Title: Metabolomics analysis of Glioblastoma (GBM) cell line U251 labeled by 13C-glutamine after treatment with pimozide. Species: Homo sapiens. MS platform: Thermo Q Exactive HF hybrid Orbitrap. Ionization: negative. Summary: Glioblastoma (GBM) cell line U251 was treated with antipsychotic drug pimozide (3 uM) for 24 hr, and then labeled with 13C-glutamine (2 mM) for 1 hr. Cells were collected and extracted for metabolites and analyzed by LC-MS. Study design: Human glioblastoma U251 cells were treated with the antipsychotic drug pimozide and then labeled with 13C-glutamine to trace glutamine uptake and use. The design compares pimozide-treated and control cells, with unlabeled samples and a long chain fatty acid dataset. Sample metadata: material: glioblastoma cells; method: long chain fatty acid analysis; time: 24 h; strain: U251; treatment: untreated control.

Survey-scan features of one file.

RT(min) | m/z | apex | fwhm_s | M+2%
12.83 | 598.314 | 9.8e4 | 7 | -
12.83 | 739.238 | 8.9e4 | 9 | -
12.83 | 325.275 | 6.8e4 | 15 | -
12.84 | 436.253 | 1.1e5 | 3 | -
12.84 | 727.451 | 7.2e4 | 3 | -
12.84 | 429.286 | 9.9e4 | 3 | -
12.85 | 372.989 | 9.2e4 | 12 | -
12.85 | 256.179 | 8.7e4 | 3 | -
12.85 | 282.946 | 7.6e4 | 3 | -
12.85 | 297.208 | 1.1e5 | 3 | -
12.85 | 308.198 | 6.3e4 | 12 | -
12.85 | 380.130 | 5.6e4 | 3 | -
12.85 | 360.971 | 8.4e4 | 10 | -
12.86 | 319.190 | 1.7e5 | 3 | -
12.86 | 358.973 | 1.2e5 | 10 | -
12.86 | 255.215 | 1.7e5 | 3 | -
12.86 | 356.976 | 7.9e4 | 11 | -
12.86 | 557.307 | 5.4e4 | 4 | -
12.86 | 422.321 | 1.5e5 | 3 | -
12.86 | 333.205 | 9.3e4 | 2 | -
12.86 | 556.305 | 1.6e5 | 5 | -
12.87 | 418.318 | 5.9e4 | 3 | -
12.88 | 580.400 | 5.8e4 | 4 | -
12.89 | 354.151 | 1.4e5 | 4 | -
12.89 | 633.036 | 8.3e4 | 4 | -
12.89 | 371.153 | 6.4e4 | 3 | -
12.89 | 467.338 | 5.1e4 | 3 | -
12.90 | 543.463 | 8.6e4 | 3 | -
12.90 | 353.234 | 1.4e5 | 3 | -
12.90 | 411.146 | 5.1e4 | 3 | -
12.90 | 339.218 | 2.5e5 | 3 | -
12.90 | 356.206 | 7.1e4 | 4 | -
12.90 | 651.343 | 5.7e4 | 7 | -
12.90 | 558.321 | 1.8e5 | 3 | -
12.91 | 375.277 | 9.3e4 | 3 | -
12.91 | 547.349 | 4.9e4 | 10 | -
12.91 | 361.260 | 8.0e4 | 3 | -
12.91 | 650.341 | 2.0e5 | 7 | -
12.92 | 435.211 | 1.2e5 | 5 | -
12.92 | 391.306 | 5.7e4 | 3 | -
12.92 | 412.253 | 1.2e5 | 4 | -
12.93 | 405.287 | 4.9e4 | 4 | -
12.93 | 391.272 | 7.1e4 | 3 | -
12.94 | 407.263 | 2.6e5 | 7 | -
12.94 | 706.432 | 2.3e5 | 11 | -
12.95 | 375.254 | 2.7e5 | 3 | -
12.95 | 285.244 | 8.6e4 | 5 | -
12.95 | 418.296 | 8.5e4 | 3 | -
12.95 | 676.460 | 5.3e4 | 3 | -
12.96 | 429.286 | 2.1e5 | 3 | -
12.96 | 537.365 | 6.1e4 | 3 | -
12.97 | 481.401 | 1.6e5 | 3 | -
12.97 | 341.270 | 1.6e5 | 3 | -
12.97 | 707.436 | 9.3e4 | 12 | -
12.97 | 301.218 | 7.7e4 | 3 | -
12.97 | 303.197 | 8.0e4 | 3 | -
12.99 | 490.331 | 1.3e5 | 6 | -
12.99 | 535.306 | 6.7e4 | 6 | -
13.00 | 269.212 | 1.3e5 | 5 | -
13.00 | 552.367 | 8.5e4 | 3 | -
13.00 | 419.301 | 9.4e4 | 4 | -
13.01 | 255.176 | 2.1e5 | 7 | -
13.01 | 323.250 | 4.9e4 | 3 | -
13.01 | 388.253 | 5.1e4 | 5 | -
13.02 | 559.306 | 1.8e5 | 6 | -
13.02 | 447.275 | 8.4e4 | 3 | -
13.02 | 716.456 | 8.1e4 | 3 | -
13.02 | 532.341 | 1.7e5 | 3 | -
13.02 | 461.289 | 5.5e4 | 3 | -
13.02 | 625.339 | 6.0e4 | 6 | -
13.03 | 776.436 | 6.2e4 | 12 | -
13.03 | 560.309 | 5.7e4 | 5 | -
13.03 | 556.343 | 1.3e5 | 3 | -
13.03 | 435.311 | 5.9e4 | 3 | -
13.04 | 239.202 | 2.8e5 | 3 | -
13.05 | 367.298 | 1.0e5 | 3 | -
13.05 | 360.268 | 8.3e4 | 3 | -
13.05 | 419.321 | 8.6e4 | 1 | -
13.05 | 390.938 | 9.3e4 | 15 | -
13.06 | 419.316 | 9.0e4 | 1 | -
13.06 | 396.928 | 6.3e4 | 14 | -
13.06 | 392.934 | 1.8e5 | 15 | 81
13.07 | 449.328 | 3.0e5 | 3 | 6
13.07 | 399.276 | 7.7e4 | 7 | -
13.07 | 387.276 | 8.9e4 | 3 | -
13.07 | 373.259 | 7.0e4 | 3 | -
13.07 | 413.291 | 6.3e4 | 6 | -
13.08 | 620.396 | 6.5e4 | 3 | -
13.08 | 509.370 | 2.7e5 | 3 | 7
13.08 | 523.386 | 1.9e5 | 3 | -
13.08 | 275.202 | 9.0e4 | 4 | -
13.08 | 346.929 | 1.2e5 | 16 | -
13.08 | 644.395 | 5.9e4 | 3 | -
13.10 | 419.301 | 2.5e5 | 3 | -
13.10 | 423.276 | 2.5e5 | 3 | -
13.10 | 433.317 | 1.9e5 | 3 | -
13.10 | 437.292 | 1.8e5 | 3 | -
13.10 | 295.228 | 1.4e5 | 5 | -
13.10 | 301.218 | 1.3e5 | 4 | -
13.10 | 348.926 | 9.3e4 | 18 | -
